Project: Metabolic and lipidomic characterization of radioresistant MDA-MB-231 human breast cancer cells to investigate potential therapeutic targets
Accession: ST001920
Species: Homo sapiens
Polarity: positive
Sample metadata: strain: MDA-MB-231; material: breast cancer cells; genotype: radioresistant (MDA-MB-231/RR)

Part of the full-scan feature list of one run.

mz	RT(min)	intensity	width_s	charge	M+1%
750.3	1.91	1.9e4	4	-	-
791.1	1.91	1.9e4	8	-	-
829.2	1.91	1.7e4	2	-	-
1015.4	1.91	1.7e4	2	-	-
1056.7	1.91	1.9e4	3	1	92
752.4	1.91	2.1e4	7	-	-
1016.5	1.91	1.9e4	2	-	-
614.1	1.91	1.8e4	5	-	-
671.4	1.91	1.8e4	3	-	-
563.4	1.91	3.1e4	1	-	-
593.6	1.91	2.4e4	6	-	-
640.9	1.91	2.3e4	4	1	63
763.5	1.91	2.1e4	3	1	63
1055.5	1.91	2.0e4	9	-	-
747.3	1.91	2.0e4	3	-	-
766.3	1.91	2.0e4	6	-	-
628.0	1.91	1.9e4	2	-	-
684.8	1.92	2.0e4	2	-	-
842.6	1.92	1.9e4	5	-	-
775.9	1.92	2.5e4	8	-	-
1068.3	1.92	1.8e4	1	-	-
777.5	1.92	2.3e4	2	-	-
792.1	1.92	2.2e4	3	-	-
596.2	1.92	1.8e4	4	-	-
1033.9	1.92	2.2e4	4	-	-
1014.7	1.92	2.0e4	1	-	-
702.8	1.92	1.9e4	1	-	-
744.7	1.92	1.8e4	1	1	68
1038.4	1.92	1.9e4	6	1	71
575.9	1.93	2.0e4	3	-	-
1019.9	1.93	1.7e4	5	-	-
703.5	1.93	2.4e4	8	-	-
576.3	1.93	2.4e4	4	-	-
1056.2	1.93	1.9e4	4	-	-
614.5	1.93	1.8e4	3	-	-
623.5	1.93	1.8e4	3	-	-
876.4	1.93	1.8e4	1	-	-
508.7	1.93	3.1e4	5	-	-
1035.2	1.93	2.9e4	4	-	-
773.2	1.93	1.8e4	10	-	-
